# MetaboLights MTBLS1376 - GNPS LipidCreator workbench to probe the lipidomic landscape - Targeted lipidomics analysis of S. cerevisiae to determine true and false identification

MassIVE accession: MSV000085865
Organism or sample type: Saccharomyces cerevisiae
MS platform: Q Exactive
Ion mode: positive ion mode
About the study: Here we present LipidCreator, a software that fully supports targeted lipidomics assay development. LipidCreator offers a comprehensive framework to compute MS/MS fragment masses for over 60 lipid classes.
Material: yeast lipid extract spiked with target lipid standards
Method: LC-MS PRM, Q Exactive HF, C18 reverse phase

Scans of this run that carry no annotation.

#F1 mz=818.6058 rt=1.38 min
mass	rel. int.
58.9394	46
67.9141	54
112.1229	48
141.9806	50
211.9301	70
211.9417	407
211.9574	999
211.9693	266
211.9806	367
211.9900	418
211.9991	288
212.0084	105
352.4136	48
355.0842	67
465.6564	51
526.0297	51
709.1923	59
728.1176	58
761.1611	52

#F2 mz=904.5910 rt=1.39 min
mass	rel. int.
76.9404	46
107.9875	52
120.9664	198
218.9432	999
224.7740	44
316.9197	239
321.2745	49
341.8029	54
414.8997	68
448.3270	48
622.8201	67
712.7464	73
712.8059	80

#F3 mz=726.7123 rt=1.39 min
mass	rel. int.
62.8938	40
122.9647	36
211.9279	45
211.9527	999
211.9667	185
211.9777	243
211.9869	298
211.9964	292
212.0053	176
212.0273	45
379.3206	41
450.9730	41
464.9134	43
505.4880	49
546.9089	45

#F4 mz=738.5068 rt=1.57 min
mass	rel. int.
54.9643	55
58.0565	46
92.0300	53
123.8432	58
171.2161	49
211.9779	439
211.9907	999
212.9956	50
230.7656	47
339.8765	52
421.2633	60

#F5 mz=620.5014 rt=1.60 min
mass	rel. int.
55.9602	60
57.0246	57
57.9839	55
108.8961	66
211.9777	870
211.9906	999
300.3010	79
327.1524	77
449.7419	70
466.0618	67
608.7879	65

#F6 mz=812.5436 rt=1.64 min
mass	rel. int.
176.8265	56
211.9793	999
211.9922	627
279.3311	62
287.0027	59
337.3332	68
356.1440	52
637.2324	60
637.3966	61
808.9044	64

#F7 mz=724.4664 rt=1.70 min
mass	rel. int.
103.0335	37
113.0960	37
211.9828	999
211.9956	189
216.0519	37
293.0803	43
296.0602	33
320.0092	42

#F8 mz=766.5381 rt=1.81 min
mass	rel. int.
62.0209	56
62.9622	62
65.9187	52
103.1317	60
194.1883	65
211.9777	999
211.9907	809
244.7880	55
304.7402	65
363.8994	59
401.6605	65
423.4666	61
437.0822	67
585.5438	64
594.4043	66
597.9392	67
655.4708	60
670.1085	73

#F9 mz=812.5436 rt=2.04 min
mass	rel. int.
62.9050	53
68.0971	48
87.9053	63
199.9118	56
211.9730	547
211.9861	999
232.9844	64
239.8391	52
297.8734	55
312.7781	49
346.9344	49
582.6116	58
584.5021	53
779.2480	69

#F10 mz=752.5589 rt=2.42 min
mass	rel. int.
56.0279	51
133.0861	60
187.0671	50
195.1064	48
197.7982	44
211.9708	999
211.9837	362
262.9066	429
346.7888	51
360.8837	308
435.8791	61
459.9155	49
700.3085	61

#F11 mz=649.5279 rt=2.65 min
mass	rel. int.
101.9066	52
184.0733	85
211.9284	41
211.9680	999
211.9809	663
297.3003	51
304.3445	56
481.4996	47

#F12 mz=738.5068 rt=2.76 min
mass	rel. int.
184.0731	195
211.9640	497
211.9769	999
247.9639	56
284.0142	49
332.9375	53
405.8873	55
472.3503	50

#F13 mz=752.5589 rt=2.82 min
mass	rel. int.
80.0467	31
84.9278	32
142.0917	36
184.0737	62
197.8764	35
211.9724	999
223.1235	44
241.8952	35
262.9067	471
314.6821	34
323.6501	41
360.8841	408
462.4691	39
671.7586	39
724.8257	39
736.2145	43

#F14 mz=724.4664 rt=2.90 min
mass	rel. int.
62.9708	40
89.0917	37
97.8783	40
184.0736	708
211.9595	196
211.9720	999
298.6923	39
322.1916	38
421.4544	41
500.2974	35

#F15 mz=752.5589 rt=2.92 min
mass	rel. int.
77.1116	64
81.8816	59
173.1167	60
184.0736	74
262.9072	999
360.8842	736
469.6527	63
509.2894	63
712.6315	336

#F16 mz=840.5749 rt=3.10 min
mass	rel. int.
62.9760	48
63.0501	48
70.9970	36
124.0439	35
162.0463	39
211.9602	247
211.9728	999
315.8061	48
392.7979	45
399.8613	41
442.2383	40
448.1497	42
486.9001	44
539.8160	43
552.0668	52
594.2821	47
673.1718	42
732.3625	47

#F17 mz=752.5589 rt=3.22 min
mass	rel. int.
56.0762	32
86.0918	32
137.0064	30
184.0735	62
211.9677	999
213.8830	31
262.9065	553
296.0080	34
360.8836	464
458.7663	62

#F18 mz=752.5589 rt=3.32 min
mass	rel. int.
59.9728	75
63.9205	59
64.9064	56
86.0186	57
184.0734	249
191.9014	72
262.9068	999
314.6570	57
360.8837	796
712.6159	98
712.6812	114

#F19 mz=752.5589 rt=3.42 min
mass	rel. int.
60.9014	42
64.9651	50
64.9670	42
64.9860	46
184.0734	346
262.9069	999
360.8838	698
458.7677	68
556.9479	47
712.7602	88
712.8234	75

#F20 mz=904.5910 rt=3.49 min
mass	rel. int.
160.1847	63
186.9723	58
198.0700	59
211.9606	938
211.9735	999
217.0325	58
218.9428	236
267.8070	62
274.2633	70
397.4046	70
411.9247	81
414.8036	125
512.7786	782
604.7464	66
791.6614	71

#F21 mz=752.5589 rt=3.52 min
mass	rel. int.
64.9903	51
65.9897	47
107.8614	49
184.0735	345
196.9409	45
234.1969	56
262.9070	999
360.8835	573
416.6501	50
489.3067	50
712.6218	146
712.6815	66

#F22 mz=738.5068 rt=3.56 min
mass	rel. int.
71.0145	46
77.9661	44
78.0552	42
103.9166	48
165.0806	40
178.0856	37
211.9137	60
211.9391	180
211.9658	999
211.9776	188
425.5236	47
437.2388	40
576.1343	41

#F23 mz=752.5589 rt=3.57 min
mass	rel. int.
82.8667	38
97.8594	37
157.8334	38
184.0733	407
262.9071	999
360.8842	711
381.9124	44
399.1853	38
556.7430	53
644.9150	41
670.4047	69
672.5311	60
712.4601	46
712.5221	74

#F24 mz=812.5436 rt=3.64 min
mass	rel. int.
78.0288	54
136.8701	60
195.8391	63
211.9113	66
211.9307	313
211.9393	280
211.9604	999
211.9727	894
363.1599	64
414.7939	56
416.9212	70
518.7894	243
570.3417	66

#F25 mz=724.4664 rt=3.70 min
mass	rel. int.
63.0421	70
87.0635	61
184.0735	381
211.9141	293
211.9352	481
211.9577	893
211.9693	999
225.0092	56
292.3133	62
310.1710	77
320.6661	56
347.3437	80
371.9984	69
547.1766	68

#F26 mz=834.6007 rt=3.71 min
mass	rel. int.
77.8962	53
109.9703	47
154.1154	45
211.9192	222
211.9264	263
211.9470	305
211.9530	235
211.9651	999
211.9771	330
231.1971	45
431.9865	43
595.2975	54
741.7834	54

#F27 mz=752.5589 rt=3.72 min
mass	rel. int.
64.8954	40
65.0854	46
123.9425	37
138.1247	36
184.0733	496
262.9069	999
319.2625	40
327.9683	39
331.3610	40
360.8839	689
373.7552	35
455.9496	48
458.7662	78
556.7425	42
670.4047	78
690.6648	39
712.6498	159

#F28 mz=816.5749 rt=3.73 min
mass	rel. int.
56.9953	49
58.9440	48
71.1001	70
117.1270	61
211.9198	361
211.9408	403
211.9600	999
211.9717	680
422.1234	54
505.1666	53
514.5628	54
531.9229	59

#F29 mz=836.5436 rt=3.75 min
mass	rel. int.
62.0367	53
88.8608	64
211.9198	423
211.9406	499
211.9594	999
211.9707	867
254.9192	63
297.0662	60
558.9550	61
785.6592	58

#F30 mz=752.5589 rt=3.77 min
mass	rel. int.
60.0061	43
64.9026	41
65.0204	51
67.0832	41
164.1771	45
184.0732	350
262.9067	999
318.3611	44
328.3076	51
360.8836	541
455.2657	47
556.7424	95
670.4103	72
699.0928	49
712.4747	91

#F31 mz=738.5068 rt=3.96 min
mass	rel. int.
95.0390	48
148.9497	46
184.9074	44
194.1721	45
211.9178	236
211.9391	299
211.9426	296
211.9597	999
211.9716	549
283.0186	76
478.3225	87

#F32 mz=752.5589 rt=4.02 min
mass	rel. int.
184.0735	163
187.1782	36
211.9122	168
211.9374	325
211.9549	430
211.9664	691
211.9777	160
262.9069	999
360.8838	903
366.0206	41
367.2843	39
370.2388	43
458.7664	66
544.8221	37
556.7424	53
744.1903	39

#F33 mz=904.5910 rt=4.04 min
mass	rel. int.
65.0086	74
65.0708	68
84.0570	81
115.8907	67
215.2163	67
414.8028	425
512.7799	999
528.2385	62
588.6027	86
712.6061	144
727.8960	80
774.5280	67
833.7233	68

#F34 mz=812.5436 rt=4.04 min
mass	rel. int.
63.0567	42
115.0723	38
125.8911	48
129.1137	44
133.1192	44
166.1726	80
170.1544	43
184.0741	51
211.9181	231
211.9411	305
211.9601	999
211.9719	533
235.8891	54
295.9890	48
347.4032	42
365.7516	57
472.1261	45
515.6600	50
518.7897	100
663.2689	53
801.1127	62

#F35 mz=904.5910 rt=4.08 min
mass	rel. int.
64.0612	59
64.8954	63
160.9832	57
218.9434	68
278.7522	67
281.9445	72
414.8042	401
512.7802	999
548.5015	70
586.4100	64
712.6602	300
853.1553	74

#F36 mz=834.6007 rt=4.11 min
mass	rel. int.
184.0733	58
211.9042	46
211.9093	77
211.9272	476
211.9496	353
211.9613	999
211.9728	349
225.9710	46
379.9530	54
390.0446	48
471.2249	50
723.9708	61

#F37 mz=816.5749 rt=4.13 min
mass	rel. int.
71.0006	46
71.0951	57
74.0759	53
77.8941	48
163.0054	47
176.0676	54
211.9039	63
211.9279	399
211.9465	238
211.9518	353
211.9633	999
211.9745	291
291.7082	51
292.3088	49
334.9952	68
433.3494	45
480.0875	56
522.7382	66

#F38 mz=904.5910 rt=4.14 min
mass	rel. int.
74.0317	51
87.0936	46
100.8689	53
100.8728	52
169.9663	53
229.9989	48
262.0001	52
411.1946	56
414.8037	296
512.7801	999
533.3182	48
686.7558	52
711.8312	244

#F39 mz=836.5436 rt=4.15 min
mass	rel. int.
63.0776	48
70.9344	54
152.9367	46
181.1649	49
211.9211	95
211.9530	614
211.9652	999
397.3926	48
407.0185	54
601.5336	52
629.8250	54
712.0196	62
806.0632	51
833.6952	59

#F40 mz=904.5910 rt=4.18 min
mass	rel. int.
94.1215	47
125.8935	50
218.9436	53
280.9013	58
309.0261	60
414.8025	405
428.7560	46
509.3556	46
512.7795	999
576.5276	48
703.3681	49
712.6927	186
825.3463	50
885.8221	56

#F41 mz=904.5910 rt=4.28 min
mass	rel. int.
211.9598	999
218.9432	84
240.9614	35
368.3755	41
414.8024	261
492.4665	36
512.7797	565
598.9357	42
647.4471	37
714.6818	39

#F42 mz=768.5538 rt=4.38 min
mass	rel. int.
59.9887	52
70.0291	37
74.0446	44
76.0110	40
76.0141	41
190.8979	51
211.9508	282
211.9635	999
242.1432	39
253.2461	49
288.1158	52
365.9474	42
376.8500	378
394.8578	90
474.8254	348
610.8523	48

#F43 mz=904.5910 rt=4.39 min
mass	rel. int.
64.8877	59
107.9760	41
138.8491	46
175.0839	42
192.1899	47
218.9427	61
279.0614	50
316.9209	50
338.6893	46
353.8346	59
414.8029	237
425.7826	51
512.7805	999
635.6884	52
685.8297	52
712.6103	234

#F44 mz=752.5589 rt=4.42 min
mass	rel. int.
57.0202	32
63.0248	38
158.0646	35
184.0734	55
211.9560	879
262.9072	999
311.0871	37
360.8840	700
382.0715	33
418.0558	32
458.7667	130
522.0101	34
556.7404	40

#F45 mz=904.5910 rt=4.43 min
mass	rel. int.
64.9510	47
72.0531	58
78.1093	49
104.0694	44
104.9837	56
115.0252	42
120.9180	45
131.8533	51
162.8802	44
218.9430	62
240.7631	46
350.7645	45
414.8026	319
512.7803	999
539.7913	46
712.6623	74
887.7208	55
902.1597	55

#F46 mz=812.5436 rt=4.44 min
mass	rel. int.
71.0198	34
133.8702	31
136.9309	34
211.9604	999
228.1989	38
234.9562	34
260.2038	38
381.6986	38
430.7059	38
431.8558	32
518.7892	150
616.2644	39
665.7830	44

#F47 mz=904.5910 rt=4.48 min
mass	rel. int.
64.9891	47
64.9913	66
71.9831	42
74.0680	44
76.9715	43
97.0649	51
108.8631	47
218.9430	54
414.8022	253
512.7795	999
712.6124	215
773.7646	58

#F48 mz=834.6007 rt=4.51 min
mass	rel. int.
76.0616	59
76.8827	49
193.8379	63
211.9518	557
211.9647	999
431.1241	49
439.6689	49
540.7729	106
806.1850	66

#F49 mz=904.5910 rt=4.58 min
mass	rel. int.
213.8039	57
218.9428	54
252.8304	50
329.8157	52
337.2752	51
398.2773	60
414.8029	328
489.2721	52
512.7789	999
705.8788	51
712.7167	200

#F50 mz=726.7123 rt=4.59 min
mass	rel. int.
62.8929	82
62.9479	55
113.9544	63
181.0071	54
211.9537	999
211.9669	677
238.7540	62
276.8632	74
321.9096	60
346.3731	61
411.8048	64
441.3666	53

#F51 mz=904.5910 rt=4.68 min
mass	rel. int.
63.0711	43
81.9298	42
87.1089	43
121.0554	40
211.9513	687
211.9644	572
414.8015	406
423.3269	43
512.7795	999
527.2476	50
821.0005	46
